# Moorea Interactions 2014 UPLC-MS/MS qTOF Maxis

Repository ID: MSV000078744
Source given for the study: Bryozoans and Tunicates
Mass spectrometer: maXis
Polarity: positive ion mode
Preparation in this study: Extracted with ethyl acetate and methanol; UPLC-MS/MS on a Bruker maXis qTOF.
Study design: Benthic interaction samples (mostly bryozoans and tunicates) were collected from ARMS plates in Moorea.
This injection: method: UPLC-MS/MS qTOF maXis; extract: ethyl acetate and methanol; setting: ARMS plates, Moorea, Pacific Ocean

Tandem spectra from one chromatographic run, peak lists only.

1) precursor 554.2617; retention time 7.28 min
133.098	63
141.097	89
232.930	66
237.937	79
245.256	73
249.183	73
255.132	61
256.278	73
256.290	94
268.223	63
269.100	77
269.139	61
277.711	79
363.825	65
387.745	73
388.250	100
408.346	66
410.769	77
414.878	79
428.874	86
462.850	61
467.233	73
468.243	71
472.751	84
484.593	65
521.344	65
550.500	82
552.312	71

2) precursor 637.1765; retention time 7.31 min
103.079	36
226.954	43
253.195	40
265.132	36
277.168	53
285.278	40
291.237	42
311.259	48
328.223	40
337.028	41
353.286	37
392.884	37
394.083	40
407.198	43
430.656	40
434.925	42
466.279	48
466.661	41
469.122	40
507.319	39
525.178	53
525.209	37
537.251	46
581.242	100
581.336	41
582.242	63
592.827	46
635.488	38

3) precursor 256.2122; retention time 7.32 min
111.038	38
115.013	44
116.111	29
130.939	51
132.088	24
139.078	43
162.923	35
175.993	23
194.905	31
198.926	46
198.949	23
201.120	38
201.165	30
211.062	47
213.078	53
217.930	33
234.935	73
234.956	100
251.089	24
252.945	45

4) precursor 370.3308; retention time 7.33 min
69.973	43
125.052	74
136.941	49
149.063	43
156.177	63
161.129	50
176.059	57
192.961	41
195.103	59
202.218	96
230.240	59
231.273	67
232.933	42
233.070	47
240.277	68
244.130	72
248.083	45
256.303	53
263.119	72
271.844	63
302.205	51
303.184	68
323.206	53
333.246	45
336.846	43
337.868	58
368.425	100
368.452	76

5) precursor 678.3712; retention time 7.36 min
125.007	22
155.180	20
163.111	18
184.075	100
185.039	16
185.077	16
187.144	17
222.928	19
253.271	16
266.134	26
319.232	19
332.948	19
347.157	20
347.248	16
349.261	19
351.225	21
353.270	24
395.201	17
395.280	21
402.245	18
407.242	16
409.182	18
436.282	21
441.189	21
536.085	21
567.202	17
569.316	16
581.248	24

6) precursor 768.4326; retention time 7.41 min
123.993	10
125.001	10
139.959	10
158.958	10
172.127	10
175.132	9
184.073	100
185.078	9
191.068	10
196.070	9
268.269	9
288.917	11
390.275	10
421.255	12
438.305	11
439.207	12
440.196	9
477.259	9
505.252	10
563.524	10
567.743	10
584.500	9
589.289	11
648.797	9
710.520	9
714.508	15
715.511	9
766.556	9

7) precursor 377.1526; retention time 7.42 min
98.879	45
104.109	34
115.057	47
134.114	42
135.081	33
145.106	44
146.032	41
159.121	42
162.949	42
172.112	45
174.128	47
184.072	100
185.072	32
185.142	35
186.077	32
189.116	33
205.122	35
209.131	45
237.959	32
256.905	39
267.160	67
285.167	48
292.120	32
301.172	32
326.144	33
357.312	43
375.241	50
375.313	38

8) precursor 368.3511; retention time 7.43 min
109.098	25
121.106	36
123.120	24
124.996	27
131.000	22
149.095	45
164.106	19
166.115	36
167.094	20
171.116	25
176.109	25
184.078	27
194.124	30
197.001	22
200.044	29
212.123	23
223.053	22
224.028	20
227.140	22
241.117	22
244.768	29
256.300	100
285.177	29
297.175	22
297.693	21
307.053	20
330.178	21
337.185	23

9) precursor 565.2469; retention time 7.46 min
121.104	67
159.118	61
184.066	63
201.129	63
211.135	72
226.956	66
240.092	63
256.150	70
277.158	60
285.295	61
302.115	61
320.113	100
336.134	70
347.053	60
353.260	67
400.711	75
408.174	61
437.833	58
449.325	67
468.326	67
478.328	67
494.834	60
498.814	64
503.390	85
547.344	72
550.972	58
563.104	61
563.226	60

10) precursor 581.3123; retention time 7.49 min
99.043	5
107.097	5
153.064	4
157.098	6
181.109	4
189.067	5
190.083	6
194.126	5
194.245	5
209.073	5
251.138	5
252.124	5
256.969	5
260.153	4
260.770	5
302.208	100
303.209	11
304.269	9
328.216	4
347.150	5
358.162	4
384.195	5
421.261	4
437.101	6
473.820	6
492.364	5
578.483	6
579.478	7

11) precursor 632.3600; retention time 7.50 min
184.075	20
186.128	28
193.075	22
226.954	23
241.095	21
241.930	31
259.186	27
260.076	26
277.102	21
286.267	21
302.212	100
303.214	59
304.009	22
305.147	25
305.175	22
315.209	21
333.381	23
343.245	27
351.211	24
353.270	63
354.267	24
448.297	27
456.821	22
487.339	23
502.293	28
534.789	23
543.330	21
581.248	30

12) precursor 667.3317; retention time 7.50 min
99.996	19
191.066	30
193.080	16
226.946	17
227.101	19
263.135	19
289.107	16
302.209	17
310.075	17
311.253	16
322.195	16
325.200	20
337.332	16
341.174	17
365.158	19
387.288	19
388.248	100
388.291	22
411.243	23
421.250	18
475.237	18
492.801	18
540.483	16
544.545	18
591.734	20
630.261	16
658.788	16
665.481	19

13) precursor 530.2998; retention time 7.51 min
73.096	18
102.088	18
124.996	15
125.034	14
171.035	15
202.043	15
228.232	100
229.232	15
229.268	21
247.166	14
272.126	18
277.188	14
283.166	15
314.940	16
334.118	16
339.358	15
350.217	15
364.410	14
365.139	17
382.237	15
416.220	17
421.090	17
427.324	19
467.784	15
473.777	14
501.126	19
510.451	15
526.009	15

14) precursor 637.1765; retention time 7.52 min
143.086	18
157.048	21
226.949	28
230.047	18
237.117	28
249.146	21
275.184	20
293.240	23
296.131	18
301.134	18
304.220	19
304.266	20
305.268	21
310.268	21
334.154	18
337.028	19
353.270	36
353.298	30
354.184	22
405.294	17
452.344	20
456.511	20
474.171	19
497.181	19
563.241	21
576.380	17
581.238	100
582.249	33

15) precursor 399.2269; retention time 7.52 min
104.107	53
131.837	40
132.828	37
135.042	43
136.121	42
143.105	44
150.943	43
153.055	100
165.070	39
166.078	43
167.005	37
167.074	42
171.079	51
185.062	51
217.085	44
222.916	38
223.222	39
230.953	40
241.132	37
248.049	48
253.952	51
286.072	49
294.948	38
315.184	56
320.883	39
325.771	40
335.278	41
341.199	38

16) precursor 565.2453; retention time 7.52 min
133.098	59
145.000	64
147.118	47
161.147	60
167.064	45
185.131	52
187.109	49
207.072	57
226.945	45
236.128	49
248.939	63
274.978	46
287.199	48
308.152	65
358.286	49
366.139	63
393.764	61
450.232	53
451.161	49
477.402	63
481.373	51
494.922	48
501.215	51
502.329	100
502.735	54
561.935	49
562.477	51
563.302	48

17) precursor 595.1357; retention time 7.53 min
129.089	53
132.091	56
138.053	56
149.095	55
167.146	64
195.119	58
213.023	68
217.126	54
236.969	53
263.133	100
303.108	59
311.247	64
313.277	63
316.898	63
318.139	76
337.134	74
393.003	58
424.050	68
450.819	62
482.281	55
507.230	55
534.349	73
535.243	55
538.285	54
556.358	63
592.354	90
593.316	62
593.491	90

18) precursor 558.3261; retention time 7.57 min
98.009	18
131.032	25
142.167	20
180.074	16
188.124	16
189.154	21
213.118	16
256.262	100
283.098	17
284.287	18
288.940	17
319.199	19
333.274	16
348.202	16
375.165	23
377.310	20
383.172	17
391.268	17
424.302	18
435.172	16
437.332	26
443.291	23
449.294	16
535.246	17
540.347	16
551.199	18
554.865	16
556.431	17

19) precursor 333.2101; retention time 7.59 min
61.077	12
92.060	13
109.100	10
119.086	21
126.168	10
133.066	9
134.995	11
135.094	7
150.086	11
152.101	12
178.132	15
182.121	9
187.070	14
194.087	7
195.094	21
195.116	10
206.008	11
206.113	10
208.094	13
219.102	8
222.850	10
224.127	100
239.159	11
300.254	8
307.900	9
317.156	9
329.191	8
331.213	14

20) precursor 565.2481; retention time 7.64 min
135.055	67
168.093	83
201.162	59
228.145	65
230.136	70
259.145	62
268.237	76
283.149	59
284.304	73
285.174	67
289.167	73
292.164	61
297.083	71
303.308	68
323.195	61
341.181	65
366.192	61
393.807	62
402.269	79
402.321	100
451.122	70
451.371	61
478.171	62
518.257	62
521.253	80
559.782	64
562.390	67
563.542	62

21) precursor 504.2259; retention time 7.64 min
121.061	41
148.079	51
169.085	55
171.032	52
172.134	47
179.068	57
181.125	54
183.129	60
189.127	41
234.146	41
243.118	45
255.135	100
330.818	60
332.190	49
332.284	49
371.167	40
390.173	45
392.206	57
401.304	39
420.817	55
433.189	65
443.317	40
443.351	42
444.320	46
447.279	44
453.224	42
501.371	60
502.321	47

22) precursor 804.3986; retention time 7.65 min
61.078	6
80.096	7
104.107	12
152.023	9
161.819	6
164.996	6
184.073	100
201.222	7
240.906	7
257.048	6
307.897	7
320.897	7
405.298	6
411.208	6
421.253	6
423.104	6
428.323	6
428.895	6
433.210	6
437.304	8
478.423	6
488.273	8
546.383	6
668.721	8
683.338	7
687.393	6
716.415	7
801.408	7

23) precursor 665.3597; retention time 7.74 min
105.980	10
153.057	8
184.080	11
192.117	9
235.267	8
255.126	8
277.761	10
279.105	8
284.295	8
287.199	8
299.191	9
311.326	8
335.220	100
336.221	47
337.156	10
337.224	9
352.203	8
389.278	9
396.242	10
421.160	10
421.315	8
469.221	10
473.439	9
476.816	8
478.715	9
481.368	9
557.207	9
560.384	10

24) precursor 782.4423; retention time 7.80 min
98.100	8
111.118	8
125.007	8
136.053	7
147.036	7
183.870	8
183.927	9
184.074	100
185.077	8
196.079	8
204.089	9
326.265	7
336.156	7
367.194	7
418.190	8
419.989	9
422.262	13
452.242	7
468.274	7
493.393	8
504.372	7
599.513	7
599.567	9
714.495	7
727.458	8
740.270	9
780.473	8
780.517	8

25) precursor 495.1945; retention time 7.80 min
123.118	33
127.149	34
164.085	39
166.017	38
167.072	35
168.081	41
178.100	32
183.065	68
197.057	42
220.938	100
222.065	31
223.099	35
248.129	31
251.909	37
261.209	58
264.278	31
267.098	48
284.037	35
288.927	33
305.220	38
321.125	31
370.187	31
381.945	46
403.239	51
407.250	42
433.271	63
435.265	33
493.347	35

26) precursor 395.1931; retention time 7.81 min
101.068	76
145.096	68
150.099	61
152.961	78
161.136	63
183.937	71
202.221	100
230.938	64
234.143	71
247.229	64
251.020	68
251.181	76
261.136	81
268.263	64
275.228	64
282.290	61
307.134	64
313.199	76
353.171	75
356.666	61
360.291	63
363.048	100
378.320	63
379.198	64
385.212	63
387.178	64
393.164	63
393.209	98

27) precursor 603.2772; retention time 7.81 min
135.078	58
201.119	59
217.146	50
228.133	56
231.155	54
240.888	51
249.196	55
250.179	55
253.192	62
279.086	54
291.227	57
321.175	65
323.177	100
325.272	61
348.218	52
353.159	54
363.181	51
371.041	51
378.258	57
378.888	57
388.278	58
402.792	63
409.267	58
422.867	51
521.390	64
551.406	51
600.351	57
601.526	63

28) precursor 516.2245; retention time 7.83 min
128.967	41
130.151	34
135.051	40
135.083	37
149.061	44
173.135	34
181.047	34
202.083	34
213.079	69
230.126	37
235.131	94
236.136	44
243.141	36
248.129	64
261.108	35
266.136	100
267.141	34
279.152	34
282.164	36
322.195	33
372.165	36
402.246	38
429.378	40
457.297	34
457.353	37
477.703	34
500.388	36
513.374	42

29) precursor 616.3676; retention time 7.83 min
124.089	7
135.009	10
170.108	8
185.094	8
221.032	7
237.172	6
243.119	6
277.136	7
280.100	7
281.213	6
304.266	8
305.171	7
317.213	7
325.183	8
327.248	7
333.209	6
335.176	10
335.221	100
336.224	41
336.260	11
337.100	8
337.231	9
370.219	6
376.319	7
403.363	7
416.204	8
554.385	6
612.915	12

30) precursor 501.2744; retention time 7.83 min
104.105	83
165.093	86
169.059	97
169.098	88
184.081	93
192.178	79
197.111	81
211.048	71
218.120	83
218.168	79
223.053	91
232.870	71
253.066	83
255.149	79
261.152	79
263.122	84
264.133	100
267.163	76
328.335	78
330.175	86
362.859	74
379.156	93
392.197	74
415.182	74
431.780	88
447.326	90
496.588	79
498.384	74

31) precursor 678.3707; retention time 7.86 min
99.958	6
126.008	9
137.155	7
177.185	6
181.084	6
183.972	6
184.073	100
185.079	12
201.143	6
218.212	6
262.197	7
290.112	10
322.220	7
349.313	8
367.251	6
379.237	7
415.194	6
469.432	6
482.320	6
491.822	6
558.516	6
581.215	6
587.157	6
606.149	7
637.282	10
665.321	13
665.336	7
665.354	9

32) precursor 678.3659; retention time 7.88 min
107.936	9
112.118	9
116.068	9
122.059	11
138.057	9
140.920	9
164.004	19
166.065	9
177.092	10
182.188	11
184.072	100
274.236	11
295.159	11
324.186	9
365.131	9
377.237	9
396.732	9
468.334	9
490.468	9
492.791	9
519.504	9
585.370	10
589.356	10
601.233	10
637.287	12
637.324	11
637.389	10
675.242	10

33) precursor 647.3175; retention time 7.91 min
175.024	13
224.099	14
226.948	11
259.182	11
261.052	15
264.274	10
333.278	13
335.121	10
335.221	100
335.271	19
336.224	21
336.995	13
337.123	12
339.240	16
342.305	10
359.257	11
375.289	12
420.849	13
422.392	11
502.491	17
506.835	12
509.511	11
520.498	22
523.527	14
524.540	12
578.218	11
610.414	11
619.344	11

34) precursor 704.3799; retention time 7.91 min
77.083	9
181.079	8
184.074	100
185.073	7
186.098	7
195.066	7
226.957	7
241.138	7
271.264	7
279.258	7
288.923	7
296.182	8
309.130	7
331.266	8
339.288	7
342.232	6
344.179	8
351.184	8
389.233	7
421.250	12
449.274	7
478.446	8
592.328	8
637.369	9
637.509	8
659.296	13
660.294	9
661.285	8

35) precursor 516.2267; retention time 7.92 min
141.088	45
163.078	57
182.059	46
193.094	47
213.073	53
222.100	60
226.954	52
248.128	71
248.154	59
249.133	52
256.267	45
266.141	84
267.140	100
288.120	55
291.159	45
295.125	51
303.159	53
342.184	46
344.228	52
345.181	47
404.212	89
449.425	51
454.833	53
456.288	46
456.317	44
456.334	57
461.841	52
480.033	46

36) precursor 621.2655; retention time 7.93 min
75.038	71
139.115	68
161.131	66
197.110	64
228.908	62
233.171	74
235.169	60
257.177	58
264.174	63
305.188	66
307.140	63
309.172	78
309.234	60
330.875	82
335.220	68
335.250	73
339.281	62
364.253	67
393.349	63
411.490	66
421.253	100
467.327	68
508.215	66
539.345	62
542.754	73
561.372	64
617.536	70
618.508	70

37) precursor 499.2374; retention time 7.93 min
149.058	32
158.968	42
197.076	42
200.210	45
211.146	39
223.085	38
227.023	35
228.956	43
244.225	100
245.227	63
246.016	45
253.163	39
283.260	47
292.810	34
313.283	36
317.188	40
326.158	41
331.172	38
335.220	36
342.655	42
422.306	39
432.229	35
459.263	39
483.460	37
484.772	39
496.840	45
497.264	33
497.322	34

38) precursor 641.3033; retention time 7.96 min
117.092	41
144.080	44
145.118	35
186.129	34
215.141	39
244.155	50
295.159	45
331.263	34
335.218	66
335.256	42
384.190	34
402.313	37
419.243	43
426.370	44
452.293	41
487.776	34
499.311	56
511.367	42
546.327	36
571.322	38
581.249	60
582.240	53
582.285	49
597.455	46
598.593	36
638.294	100
638.402	41
639.331	47

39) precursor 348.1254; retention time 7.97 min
175.024	16
203.140	32
211.025	10
212.237	8
219.108	9
219.174	100
220.177	12
235.172	11
235.200	9
273.108	7
292.304	10
297.093	7
302.888	11
306.162	7
309.172	8
317.141	27
318.143	11
322.895	10
332.132	10
335.151	29
335.193	17
336.159	12
343.171	10

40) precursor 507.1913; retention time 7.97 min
107.058	35
112.049	27
123.050	28
133.068	33
175.034	27
177.145	29
179.070	80
179.108	38
197.083	64
208.138	46
236.126	52
239.097	42
252.146	30
255.123	36
257.070	26
262.174	27
271.195	32
297.155	30
329.138	40
330.880	26
335.163	28
392.216	31
437.317	30
444.321	38
447.267	47
482.285	28
504.327	100
505.329	41

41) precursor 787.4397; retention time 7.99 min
83.090	18
85.991	20
104.103	15
140.048	14
146.980	19
168.064	15
184.075	100
193.083	16
204.086	26
205.082	15
282.280	16
305.185	14
403.307	14
403.344	14
410.801	21
418.291	15
430.277	19
430.354	15
437.243	14
491.243	14
534.838	14
582.650	20
604.526	27
647.422	14
688.900	15
728.520	29
729.519	25
730.514	15

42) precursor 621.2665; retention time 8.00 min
105.070	90
144.075	91
151.043	74
162.039	69
165.131	69
177.095	69
199.109	74
220.925	78
259.108	100
266.182	81
279.078	78
288.937	67
291.155	71
307.109	88
320.135	81
321.164	74
335.221	67
336.218	72
353.151	95
368.223	69
369.185	95
421.258	79
451.232	69
524.386	78
552.840	91
559.443	69
618.447	74
618.520	76

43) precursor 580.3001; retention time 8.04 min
119.087	97
121.101	71
126.063	90
133.098	76
174.160	72
191.143	84
197.127	74
223.145	69
237.156	71
241.917	100
292.147	78
301.203	78
308.927	74
309.218	71
311.163	71
312.911	76
315.159	69
317.185	76
347.150	81
378.277	72
385.403	74
386.759	86
391.254	88
395.783	81
429.402	84
430.330	86
478.341	74
577.349	74

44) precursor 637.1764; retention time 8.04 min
125.096	15
147.118	14
204.084	15
238.143	14
250.183	15
258.185	15
266.280	19
275.123	17
295.153	14
303.998	14
309.102	15
328.770	15
335.224	19
335.267	16
337.021	27
342.375	17
349.272	15
393.093	28
448.381	16
449.354	15
505.404	20
525.186	78
526.159	15
526.200	20
554.412	17
581.241	100
582.248	56
635.367	30

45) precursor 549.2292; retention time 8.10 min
59.957	74
177.159	73
207.069	64
208.066	58
225.086	63
239.132	58
265.067	58
268.162	58
307.130	55
309.197	54
322.164	54
331.220	64
337.101	61
374.123	55
377.230	54
378.228	86
402.277	65
411.289	54
413.813	54
420.296	58
434.324	54
437.208	100
459.980	56
479.320	59
485.443	58
489.321	74
490.316	75
547.377	69

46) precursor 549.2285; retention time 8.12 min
122.061	49
124.865	47
230.934	41
250.173	57
251.032	46
258.158	42
276.158	42
292.120	41
302.893	42
305.171	41
322.168	63
326.100	49
337.119	49
342.176	48
374.119	42
377.200	82
378.214	65
378.232	53
394.282	54
401.232	41
402.293	63
434.249	43
437.210	100
485.289	41
489.354	42
490.333	41
547.410	68
547.457	43

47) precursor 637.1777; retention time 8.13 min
106.074	4
147.117	6
187.084	3
257.170	6
295.103	3
301.213	5
307.823	3
337.023	8
391.761	4
393.082	21
394.086	5
469.118	6
470.130	6
506.714	3
525.177	41
526.188	4
526.587	4
527.206	4
554.411	4
566.392	3
576.376	4
581.240	100
582.245	44
582.361	3
582.455	4
583.251	12
635.101	4
635.417	7

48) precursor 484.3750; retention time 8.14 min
121.063	6
123.116	7
144.103	6
163.955	7
173.140	7
182.022	8
190.115	7
207.148	7
208.133	7
218.044	8
228.120	6
228.232	74
229.233	23
234.237	7
236.129	9
246.243	12
255.145	7
255.235	12
256.269	8
283.263	100
284.302	7
287.337	8
305.278	6
306.165	7
357.142	6
373.138	7
425.357	6
482.319	6

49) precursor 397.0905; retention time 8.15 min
97.068	46
136.120	50
147.120	44
148.125	44
151.109	50
155.110	43
161.128	47
164.108	56
168.114	46
182.118	53
192.092	42
201.131	48
210.116	100
211.117	44
215.199	51
236.182	42
239.088	41
249.048	49
257.140	42
267.162	53
271.146	49
315.165	70
341.716	43
367.190	47
377.379	42
389.748	59
395.218	48
395.335	49

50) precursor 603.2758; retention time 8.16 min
134.068	47
157.105	46
175.162	48
197.132	34
210.124	37
228.138	36
237.137	39
291.121	42
292.154	40
293.180	38
325.210	52
355.123	51
357.191	36
409.277	41
410.273	35
437.243	35
521.398	44
522.284	36
522.406	37
523.414	39
535.173	40
542.323	37
543.375	100
544.348	39
544.377	64
555.203	35
573.532	35
595.585	41

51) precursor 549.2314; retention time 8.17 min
142.141	71
173.103	72
184.069	65
188.976	63
228.737	65
244.055	63
257.271	71
261.145	71
294.183	94
305.365	65
336.199	74
337.214	65
361.208	63
374.122	63
379.269	68
389.768	79
390.227	65
393.282	99
395.265	71
402.795	64
418.278	68
435.260	76
437.212	100
439.225	71
484.439	63
489.316	94
490.320	79
547.380	79
